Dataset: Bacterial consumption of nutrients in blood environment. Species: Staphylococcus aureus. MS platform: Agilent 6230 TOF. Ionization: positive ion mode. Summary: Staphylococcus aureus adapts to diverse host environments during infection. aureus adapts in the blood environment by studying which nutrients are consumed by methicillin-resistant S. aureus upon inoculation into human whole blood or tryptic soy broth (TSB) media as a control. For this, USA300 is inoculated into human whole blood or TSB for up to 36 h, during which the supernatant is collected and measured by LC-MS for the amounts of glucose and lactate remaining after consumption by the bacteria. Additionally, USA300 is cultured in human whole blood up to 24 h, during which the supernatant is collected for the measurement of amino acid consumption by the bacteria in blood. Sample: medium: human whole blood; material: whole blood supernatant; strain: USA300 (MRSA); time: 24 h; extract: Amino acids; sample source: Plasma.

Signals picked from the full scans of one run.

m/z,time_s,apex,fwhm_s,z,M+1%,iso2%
504.333,53,4.4e4,12,1,41,-
121.118,54,9.1e4,9,-,-,-
604.451,54,4.7e4,7,-,-,-
162.145,54,4.3e4,40,-,-,-
133.087,55,1.5e5,12,-,-,-
546.340,55,9.3e4,7,-,-,-
133.119,55,6.8e4,12,-,-,-
547.356,56,7.3e4,16,1,33,-
269.104,57,1.2e5,6,1,21,-
377.328,57,4.0e4,5,1,28,-
391.290,58,2.3e7,11,1,33,-
520.439,58,6.0e5,13,-,-,-
521.434,58,4.3e5,11,1,28,27
595.496,58,3.2e5,9,1,39,-
299.262,58,2.7e5,10,1,19,-
577.483,58,2.4e5,9,1,42,-
317.272,58,2.1e5,9,1,20,-
593.480,58,2.0e5,9,1,38,-
597.502,58,1.7e5,8,1,40,-
591.463,58,1.6e5,10,-,-,-
575.465,58,1.6e5,10,1,39,-
579.497,58,1.4e5,10,1,38,-
281.251,58,1.2e5,11,-,-,-
612.520,58,9.6e4,9,-,-,-
559.470,58,7.9e4,8,-,-,-
614.525,58,7.8e4,8,-,-,-
592.476,58,7.4e4,10,-,-,-
573.450,58,7.2e4,4,-,-,-
495.403,58,6.0e4,8,-,-,-
610.503,58,5.5e4,9,-,-,-
315.257,58,5.2e4,10,-,-,-
447.348,58,5.0e4,9,-,-,-
451.372,58,4.9e4,8,-,-,-
558.467,58,4.8e4,7,-,-,-
261.149,58,4.3e4,7,-,-,-
567.458,58,4.3e4,8,-,-,-
414.274,59,2.6e5,4,-,-,-
469.392,59,1.8e5,9,1,34,-
535.401,59,1.7e5,9,1,36,-
519.404,59,1.3e5,8,-,-,-
537.416,59,1.2e5,9,1,38,-
539.432,59,1.1e5,8,1,42,62
467.376,59,9.2e4,9,1,40,-
473.330,59,8.2e4,10,-,-,-
547.428,59,4.5e4,9,-,-,-
601.478,59,4.2e4,12,1,58,-
503.401,59,3.9e4,6,-,-,-
331.196,60,2.0e6,9,1,23,4
363.177,60,7.6e5,9,1,22,-
149.024,60,4.1e5,11,1,8,-
421.220,60,2.8e5,9,1,35,-
409.195,60,2.1e5,7,1,24,-
251.050,60,1.5e5,9,1,15,-
725.339,60,1.1e5,4,1,44,-
423.232,60,9.6e4,8,1,26,-
309.093,60,9.2e4,8,1,17,-
641.331,60,4.6e4,6,-,-,-
279.163,61,4.1e6,10,1,19,2
269.230,61,9.3e5,8,1,22,4
167.036,61,2.1e5,10,1,8,-
283.268,61,1.2e5,10,-,-,-
303.236,61,1.2e5,10,1,24,-
341.306,61,7.6e4,9,-,-,-
337.210,61,7.0e4,12,1,26,-
320.196,61,6.4e4,8,-,-,-
461.339,61,5.5e4,12,-,-,-
295.230,61,5.0e4,8,-,-,-
430.379,61,4.7e4,9,-,-,-
617.478,62,4.4e5,10,1,39,-
563.432,62,3.1e5,10,1,32,18
615.466,62,1.8e5,10,1,43,-
561.420,62,1.7e5,6,1,37,-
489.358,62,1.3e5,10,1,32,-
491.373,62,1.2e5,10,-,-,-
487.352,62,1.1e5,12,1,32,-
517.388,62,9.9e4,7,-,-,-
589.448,62,8.4e4,11,1,43,-
297.249,62,8.4e4,9,-,-,-
465.366,62,8.4e4,9,1,39,-
239.170,62,8.3e4,10,-,-,-
559.399,62,8.3e4,10,1,39,-
751.513,62,7.2e4,7,1,46,-
531.377,62,7.2e4,9,1,36,-
631.448,62,6.8e4,10,1,44,-
613.444,62,6.7e4,5,-,-,-
579.410,62,6.5e4,10,-,-,-
573.441,62,6.4e4,4,-,-,-
503.338,62,6.3e4,9,-,-,-
463.349,62,6.1e4,8,1,41,-
515.388,62,5.9e4,7,-,-,-
543.410,62,5.7e4,9,1,39,96
613.509,62,5.2e4,4,-,-,-
676.526,62,4.8e4,6,-,-,-
305.252,62,4.4e4,12,1,34,-
607.452,62,4.0e4,8,-,-,-
529.373,62,3.9e4,7,-,-,-
587.438,62,3.8e4,10,-,-,-
619.493,63,5.2e5,11,1,38,11
635.470,63,1.5e5,11,1,38,-
633.459,63,1.4e5,10,1,40,-
507.387,63,1.1e5,4,1,36,61
557.384,63,6.9e4,8,-,-,-
395.298,63,5.7e4,5,-,-,-
481.358,63,5.7e4,9,-,-,-
599.478,63,5.3e4,10,-,-,-
443.406,63,5.2e4,5,-,-,-
551.432,63,4.0e4,5,-,-,-
580.483,63,3.9e4,5,-,-,-
479.350,63,3.9e4,7,-,-,-
105.043,64,1.7e6,12,1,5,-
122.059,64,1.6e6,13,1,6,-
454.298,64,1.1e6,11,1,31,6
413.271,64,1.1e6,11,-,-,-
803.545,64,1.0e6,11,1,53,15
64.016,64,9.7e5,12,1,3,-
81.031,64,6.0e5,11,1,4,-
471.313,64,5.7e5,10,1,30,-
429.245,64,5.0e5,10,1,29,-
139.074,64,3.6e5,12,1,8,-
163.086,64,3.2e5,11,-,-,-
348.293,64,8.2e4,9,-,-,-
426.185,64,7.0e4,9,-,-,-
819.519,64,5.7e4,10,1,53,-
585.274,65,6.3e5,9,1,37,9
79.990,65,3.5e5,11,-,-,-
146.069,65,2.6e5,15,-,-,-
492.331,65,2.4e5,9,-,-,-
97.005,65,2.2e5,11,-,-,-
326.309,65,1.5e5,9,-,-,-
180.102,65,1.4e5,13,-,-,-
138.034,65,1.1e5,11,-,-,-
300.292,65,1.1e5,8,-,-,-
324.294,65,1.1e5,9,1,31,-
121.016,65,9.3e4,11,-,-,-
743.454,65,8.1e4,9,1,50,-
328.316,65,5.6e4,6,-,-,-
385.162,65,4.2e4,9,-,-,-
312.166,65,3.9e4,8,-,-,-
376.264,66,1.2e6,9,1,26,4
422.306,66,1.1e6,9,1,30,6
436.322,66,6.4e5,9,-,-,-
286.148,66,3.7e5,9,-,-,-
460.345,66,8.2e4,11,-,-,-
250.123,66,7.2e4,9,-,-,-
408.297,66,6.5e4,8,-,-,-
398.246,67,2.6e6,8,1,26,4
393.294,67,1.6e6,14,-,-,-
394.292,67,4.4e5,9,-,-,-
773.495,67,3.5e5,5,1,47,-
139.111,67,1.6e5,9,-,-,-
267.180,67,1.4e5,7,-,-,-
223.088,67,1.1e5,4,-,-,-
449.357,67,1.1e5,12,-,-,-
199.177,67,8.9e4,13,-,-,-
351.221,67,6.1e4,10,-,-,-
222.117,67,5.2e4,7,-,-,-
264.095,67,5.0e4,6,-,-,-
416.228,67,5.0e4,7,-,-,-
315.142,67,4.2e4,5,-,-,-
505.416,68,2.4e6,6,1,35,6
353.229,68,2.9e5,12,1,23,-
435.255,68,1.6e5,6,-,-,-
247.112,68,1.1e5,9,-,-,-
425.144,68,8.6e4,8,-,-,-
459.261,68,8.2e4,6,-,-,-
432.244,68,6.7e4,9,-,-,-
443.338,68,5.2e4,16,-,-,-
396.325,68,4.3e4,5,-,-,-
453.185,68,4.3e4,6,-,-,-
217.183,68,4.2e4,13,-,-,-
208.100,69,2.2e5,9,1,15,-
369.356,69,2.2e5,14,1,30,-
404.208,69,1.6e5,13,-,-,-
584.267,69,1.1e5,13,-,-,-
206.086,69,9.9e4,8,-,-,-
249.209,69,9.3e4,8,-,-,-
387.190,69,5.4e4,6,-,-,-
179.101,69,5.2e4,18,-,-,-
234.084,69,4.7e4,10,-,-,-
166.090,69,4.1e4,10,-,-,-
228.200,69,3.9e4,10,-,-,-
266.142,69,3.8e4,10,-,-,-
457.239,69,3.7e4,6,-,-,-
450.326,70,2.2e5,4,1,30,-
593.337,70,1.8e5,6,1,40,-
317.139,70,1.6e5,7,-,-,-
357.280,70,6.9e4,4,-,-,-
633.262,70,4.7e4,6,-,-,-
480.219,70,4.6e4,6,-,-,-
229.139,71,1.8e5,9,-,-,-
289.069,71,1.6e5,7,1,18,-
595.352,71,1.6e5,8,1,42,-
347.165,71,1.3e5,6,1,23,-
339.122,71,1.2e5,9,-,-,-
245.132,71,1.1e5,10,1,22,-
371.147,71,8.7e4,10,-,-,-
355.103,71,7.3e4,8,-,-,-
333.151,71,7.1e4,8,-,-,-
415.301,71,6.1e4,4,1,41,-
202.146,71,4.6e4,9,-,-,-
471.110,72,1.6e5,14,-,-,-
473.108,72,9.9e4,15,1,27,18
371.245,72,6.3e4,9,-,-,-
122.095,73,6.3e5,35,-,-,-
160.134,73,2.6e5,37,-,-,-
143.119,73,2.3e5,38,1,10,-
178.126,73,7.7e4,19,-,-,-
83.061,73,6.4e4,38,-,-,-
177.150,73,5.0e4,36,-,-,-
287.228,73,4.6e4,8,-,-,-
57.070,73,4.3e4,45,-,-,-
118.089,74,2.3e6,37,-,-,-
516.247,74,2.4e5,5,1,40,10
120.107,74,1.6e5,35,-,-,-
271.192,74,8.6e4,8,-,-,-
113.096,74,7.4e4,11,-,-,-
109.101,74,6.1e4,12,-,-,-
60.046,75,4.8e6,37,-,-,-
792.606,75,1.2e5,17,1,56,17
110.097,75,5.6e4,10,-,-,-
148.100,75,4.0e4,8,-,-,-
440.135,76,1.9e5,5,1,21,-
152.072,76,1.9e5,9,-,-,-
456.109,76,1.2e5,8,1,20,-
145.123,76,1.1e5,12,-,-,-
174.116,76,8.3e4,8,-,-,-
127.112,76,7.9e4,13,-,-,-
418.156,76,7.5e4,7,-,-,-
179.097,76,4.9e4,32,-,-,-
160.098,77,1.5e5,9,-,-,-
149.085,77,1.5e5,13,1,11,-
183.083,77,1.3e5,5,-,-,-
192.069,77,9.3e4,4,-,-,-
399.127,77,6.6e4,19,1,24,-
218.142,77,4.8e4,7,-,-,-
175.111,77,4.0e4,7,-,-,-
204.091,78,1.0e5,9,-,-,-
303.080,78,5.9e4,9,-,-,-
265.125,78,4.5e4,10,-,-,-
173.091,78,4.3e4,13,-,-,-
220.121,79,3.3e5,17,1,12,-
467.179,79,1.7e5,8,1,25,7
483.154,79,1.1e5,8,1,25,-
132.066,79,9.4e4,16,-,-,-
385.224,79,5.8e4,8,-,-,-
445.198,79,5.2e4,9,-,-,-
177.054,79,4.7e4,17,-,-,-
226.074,79,3.7e4,9,-,-,-
111.117,80,8.2e5,15,1,9,-
170.156,80,2.3e5,15,-,-,-
187.171,80,1.3e5,15,-,-,-
69.070,80,1.1e5,18,-,-,-
366.064,80,7.5e4,6,-,-,-
537.397,80,6.3e4,13,-,-,-
55.053,80,4.3e4,33,-,-,-
242.103,80,4.2e4,10,-,-,-
127.051,80,3.9e4,14,-,-,-
425.316,81,4.6e4,7,-,-,-
130.051,82,9.2e5,6,-,-,-
188.094,82,5.5e5,6,1,10,-
171.079,82,2.3e5,7,-,-,-
116.106,82,7.1e4,37,-,-,-
190.109,82,7.0e4,17,-,-,-
180.103,82,6.7e4,25,-,-,-
84.081,83,6.6e5,37,1,8,-
295.292,83,4.6e5,6,1,18,36
211.147,83,2.4e5,8,1,15,-
251.188,83,9.2e4,7,-,-,-
309.233,83,5.6e4,7,-,-,-
269.190,83,5.5e4,13,-,-,-
879.641,83,3.6e4,5,1,61,-
59.050,84,1.2e7,38,-,-,-
117.091,84,7.7e6,38,-,-,-
100.077,84,1.9e6,38,-,-,-
119.106,84,1.5e6,36,-,-,-
105.090,84,7.6e5,38,-,-,-
102.092,84,7.5e5,36,1,7,-
75.044,84,3.1e5,38,1,5,-
89.061,84,2.1e5,37,1,10,-
73.065,84,9.6e4,38,-,-,-
131.106,84,8.6e4,38,-,-,-
215.129,84,7.8e4,9,1,13,-
135.105,84,6.7e4,22,-,-,-
162.148,84,5.9e4,36,-,-,-
252.178,84,4.3e4,14,-,-,-
133.087,85,2.3e5,35,-,-,-
146.118,85,1.8e5,38,-,-,-
121.120,85,1.2e5,36,-,-,-
133.118,85,1.1e5,35,-,-,-
107.106,85,7.5e4,37,-,-,-
147.104,86,1.8e5,37,-,-,-
75.079,86,1.3e5,31,-,-,-
148.130,86,8.4e4,38,-,-,-
116.070,86,5.8e4,38,-,-,-
666.689,86,4.5e4,10,1,48,-
537.538,87,4.3e4,9,1,40,-
259.099,88,4.2e4,20,-,-,-
197.131,89,1.5e5,6,-,-,-
195.092,89,1.2e5,7,-,-,-
588.459,89,6.3e4,35,-,-,-
605.145,90,6.3e4,12,1,24,-
181.073,90,4.1e4,6,-,-,-
823.220,90,3.7e4,21,1,38,80
192.035,91,1.5e5,11,1,8,-
478.316,91,5.7e4,10,1,42,-
440.215,91,5.1e4,15,1,38,-
505.339,91,4.8e4,7,-,-,-
496.306,91,4.1e4,36,-,-,-
367.243,92,6.7e5,33,1,25,4
426.362,92,3.0e5,5,1,30,-
389.255,92,1.8e5,6,1,20,-
273.171,92,1.7e5,7,-,-,-
428.376,92,1.2e5,5,-,-,-
447.298,92,1.1e5,6,-,-,-
448.340,92,8.4e4,4,-,-,-
261.128,92,8.4e4,7,-,-,-
411.050,92,7.7e4,6,1,35,23
189.096,92,5.1e4,6,-,-,-
368.429,92,5.0e4,7,-,-,-
131.055,92,4.9e4,5,-,-,-
130.160,93,1.2e7,26,1,10,-
171.187,93,6.9e5,26,-,-,-
188.203,93,2.5e5,25,1,14,-
331.213,93,2.1e5,6,1,17,-
400.346,93,1.6e5,5,1,25,11
328.289,93,1.2e5,7,1,22,-
424.347,93,8.8e4,5,-,-,-
229.105,93,8.2e4,4,-,-,-
272.262,93,4.8e4,10,-,-,-
300.293,93,3.7e4,6,-,-,-
286.277,93,3.7e4,9,1,25,-
157.028,94,1.4e6,12,1,4,-
98.984,94,9.8e5,12,-,-,-
144.983,94,4.0e5,8,1,5,44
215.071,94,2.4e5,12,1,7,-
198.055,94,2.1e5,12,-,-,-
186.224,94,2.0e5,13,1,14,-
415.046,94,1.4e5,17,1,20,64
159.044,94,1.4e5,13,-,-,-
140.011,94,1.1e5,12,-,-,-
549.082,94,1.0e5,7,1,18,19
217.089,94,8.3e4,11,-,-,-
203.074,94,6.4e4,13,-,-,-
202.219,94,6.0e4,8,-,-,-
200.072,94,5.6e4,12,-,-,-
358.984,94,4.3e4,17,-,-,-
55.029,94,3.9e4,38,-,-,-
214.255,94,3.8e4,12,-,-,-
354.987,94,3.7e4,10,1,23,22
88.076,95,5.5e5,38,-,-,-
129.102,95,1.9e5,12,-,-,-
131.962,95,5.9e4,8,-,-,-
186.058,95,5.5e4,30,-,-,-
173.061,95,3.9e4,11,-,-,-
145.021,96,1.0e5,11,-,-,-
114.091,97,1.1e6,7,-,-,-
172.134,97,2.9e5,7,1,12,-
155.119,97,1.9e5,7,-,-,-
227.177,97,6.8e4,5,-,-,-
132.100,97,5.1e4,30,-,-,-
269.104,97,3.9e4,24,1,25,-
104.070,98,3.1e5,6,-,-,-
197.131,98,1.6e5,6,-,-,-
106.090,98,8.7e4,39,-,-,-
87.056,98,7.6e4,6,-,-,-
74.060,98,6.8e4,10,-,-,-
255.173,98,4.2e4,6,1,23,-
384.152,99,4.5e4,18,1,21,-
228.135,99,4.3e4,7,-,-,-
195.091,100,1.4e5,5,1,11,-
189.089,100,8.0e4,8,-,-,-
74.096,101,2.3e6,12,-,-,-
101.073,101,8.1e5,37,-,-,-
75.092,101,1.4e5,7,-,-,-
171.044,101,4.8e4,9,-,-,-
112.999,102,3.7e4,9,-,-,-
249.093,103,1.0e5,6,1,12,-
169.037,103,8.9e4,7,1,7,-
109.075,103,7.4e4,4,-,-,-
360.288,103,4.6e4,8,-,-,-
466.114,103,4.6e4,17,1,29,58
304.226,103,4.3e4,4,-,-,-
455.216,104,1.7e5,6,1,29,-
61.030,108,1.2e7,5,1,2,-
228.121,108,4.5e4,11,-,-,-
121.080,109,4.6e5,5,-,-,-
122.045,110,1.1e5,5,-,-,-
484.248,110,4.5e4,5,1,30,-
59.054,114,1.9e6,4,-,-,-
410.050,114,3.8e4,4,-,-,-
117.091,115,1.0e6,4,-,-,-
101.070,115,3.1e5,4,-,-,-
455.215,115,2.0e5,4,1,26,6
409.185,115,1.7e5,4,-,-,-
466.112,115,4.3e4,4,1,24,64
415.044,115,4.2e4,4,-,-,-
297.060,115,3.6e4,4,-,-,-
539.208,116,6.8e4,7,1,29,-
59.050,120,1.1e6,6,-,-,-
353.213,120,6.4e4,6,1,27,-
